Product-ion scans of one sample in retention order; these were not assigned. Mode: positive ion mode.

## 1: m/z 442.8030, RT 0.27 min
# Product m/z;height
164.9307;100.00
288.8616;42.46
266.8800;40.50
306.8688;26.20
186.9131;17.92
284.8901;15.42
180.9012;15.12
328.8501;12.67
304.8346;12.12
346.8641;11.43

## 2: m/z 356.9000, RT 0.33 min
# Product m/z;height
254.9519;100.00
236.9432;46.12
158.9220;42.04
164.9240;40.33
218.9315;14.79
256.9522;13.60
255.9533;9.11
237.9455;8.26
238.9387;6.18
219.9344;5.68

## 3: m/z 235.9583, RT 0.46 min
# Product m/z;height
188.9257;100.00
113.9644;45.80
170.9156;40.04
211.9433;39.53
193.9320;30.93
131.9746;29.49
180.9111;22.28
72.9368;19.92
90.9484;17.43
206.9379;14.75

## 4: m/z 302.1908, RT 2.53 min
# Product m/z;height
102.0895;100.00
123.1149;40.92
302.1898;31.49
81.0686;17.77
84.0789;11.77
128.1040;7.83
103.0925;4.79

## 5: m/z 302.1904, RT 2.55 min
# Product m/z;height
102.0892;100.00
123.1152;49.83
302.1913;27.76
84.0798;9.10
128.1053;7.79
124.1172;7.34
81.0676;5.45
103.0919;4.68

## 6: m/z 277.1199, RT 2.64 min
# Product m/z;height
259.1095;100.00
277.1207;28.34
260.1099;11.08
99.0414;8.81
154.9384;5.64
169.9343;5.51

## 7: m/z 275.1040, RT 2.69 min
# Product m/z;height
275.1051;100.00
259.1109;25.27
129.0993;22.79
84.0792;16.09
231.0787;13.06
158.0902;9.12
86.0939;7.61
131.0768;7.40
172.9488;6.86
175.1126;6.10

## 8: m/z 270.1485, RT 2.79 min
# Product m/z;height
103.0360;100.00
89.0577;34.96
87.0420;22.81
133.0819;20.76
131.0679;8.50
121.0829;5.42
207.1169;4.62
103.0701;4.30

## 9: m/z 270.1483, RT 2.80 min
# Product m/z;height
103.0364;100.00
89.0568;28.81
133.0812;26.39
87.0425;22.95
131.0684;10.75
149.0097;6.74
119.0682;5.93
130.9975;5.93
207.1184;5.46
121.0844;5.23

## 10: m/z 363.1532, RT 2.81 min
# Product m/z;height
363.1530;100.00
361.1375;26.15
102.0878;7.65
343.1278;7.40
149.0226;4.24

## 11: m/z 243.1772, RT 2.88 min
# Product m/z;height
102.0885;100.00
123.1145;32.47
81.0669;22.33
84.0778;14.58
128.1040;8.77
103.0925;4.94
79.0509;4.67
95.0808;4.24

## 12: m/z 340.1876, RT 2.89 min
# Product m/z;height
173.0765;100.00
99.0412;81.15
129.0511;50.78
323.1613;25.49
89.0581;23.28
87.0419;21.26
133.0823;17.55
155.0670;16.24
217.1033;14.38
111.0412;12.18

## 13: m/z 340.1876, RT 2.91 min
# Product m/z;height
87.0410;100.00
111.0411;93.26
99.0405;83.98
323.1615;63.87
129.0506;63.72
155.0651;63.13
173.0768;53.66
69.0317;48.10
89.0576;39.01
83.0459;30.42

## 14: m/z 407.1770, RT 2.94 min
# Product m/z;height
407.1767;100.00
405.1612;20.84
387.1526;5.31
388.1536;1.48
339.2041;1.24

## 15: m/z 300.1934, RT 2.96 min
# Product m/z;height
89.0572;100.00
133.0826;62.21
177.1076;16.27
283.1668;10.56
239.1424;4.69
90.0603;4.07

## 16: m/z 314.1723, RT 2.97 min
# Product m/z;height
103.0360;100.00
89.0567;35.16
133.0824;29.27
87.0412;23.43
131.0665;15.73
175.0926;12.55
177.1078;10.48
147.0615;6.89
163.0915;5.68
103.0720;5.16

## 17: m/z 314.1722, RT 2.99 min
# Product m/z;height
103.0359;100.00
89.0568;35.69
87.0415;25.73
133.0822;21.15
131.0671;14.65
175.0926;8.72
177.1073;7.26
147.0608;5.20
103.0720;4.96

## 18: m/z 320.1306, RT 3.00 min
# Product m/z;height
261.1243;100.00
320.1316;52.90
262.1261;11.80

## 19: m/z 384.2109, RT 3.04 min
# Product m/z;height
173.0760;100.00
99.0409;79.39
155.0663;60.16
129.0502;54.30
89.0572;46.07
133.0822;44.90
111.0400;31.40
367.1857;25.24
217.1005;25.10
87.0405;17.72

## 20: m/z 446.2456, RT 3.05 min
# Product m/z;height
133.0822;100.00
129.0504;67.43
89.0566;57.32
283.1660;43.53
111.0414;36.33
177.1074;27.39
173.0755;17.07
87.0418;15.50
195.1186;14.90
85.0268;12.27

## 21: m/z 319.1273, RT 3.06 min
# Product m/z;height
102.0885;100.00
319.1297;38.87
123.1127;31.23
103.0916;24.50
317.2059;23.18
115.0341;21.09
261.1234;14.12
84.0788;13.59
124.1170;13.46
128.1062;12.63

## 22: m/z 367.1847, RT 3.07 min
# Product m/z;height
87.0410;100.00
99.0408;79.49
111.0402;76.32
89.0572;64.26
129.0503;40.62
155.0658;39.36
83.0462;35.79
133.0811;27.91
69.0317;23.62
131.0675;23.46

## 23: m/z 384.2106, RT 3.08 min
# Product m/z;height
87.0415;100.00
111.0406;84.33
367.1861;79.25
89.0569;74.12
155.0661;67.63
133.0822;66.55
99.0406;64.36
129.0507;46.90
173.0759;38.11
83.0463;24.96

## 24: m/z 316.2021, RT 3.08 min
# Product m/z;height
102.0881;100.00
123.1126;36.84
316.2013;18.01
128.1036;11.63
115.0346;8.53
81.0667;8.25
84.0787;7.53

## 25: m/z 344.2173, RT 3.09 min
# Product m/z;height
89.0567;100.00
133.0820;93.65
177.1069;24.87
327.1919;13.27
90.0606;5.27
283.1664;4.89
134.0852;4.88

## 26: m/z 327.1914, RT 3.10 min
# Product m/z;height
89.0568;100.00
133.0821;48.10
177.1063;10.89
87.0416;4.48

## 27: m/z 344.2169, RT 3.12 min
# Product m/z;height
89.0567;100.00
133.0818;69.09
177.1070;18.42
327.1917;8.67
134.0851;4.17

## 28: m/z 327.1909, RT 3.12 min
# Product m/z;height
89.0565;100.00
133.0815;40.06
177.1070;10.03
107.0671;4.51

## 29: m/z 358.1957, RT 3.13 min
# Product m/z;height
103.0356;100.00
133.0819;41.58
89.0567;36.52
87.0411;16.66
131.0666;12.16
175.0909;10.81
177.1069;10.12
147.0602;7.99
207.1176;4.39
163.0923;4.24

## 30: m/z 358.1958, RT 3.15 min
# Product m/z;height
103.0358;100.00
89.0568;45.87
133.0821;34.13
87.0411;25.54
131.0658;10.65
175.0919;8.07
177.1067;7.85
147.0608;7.79

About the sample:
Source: Leptospira
Acquired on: maXis
Preparation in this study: Leptospira cultures in EMJH or MM extracted from different culture volumes; C18 reversed-phase UHPLC, Bruker maXis Impact, positive-mode LC-MS/MS.
Method: C18 RP-UHPLC, maXis Impact, positive mode
Medium: minimal medium (MM)
Extract: 20 mL culture volume extracted
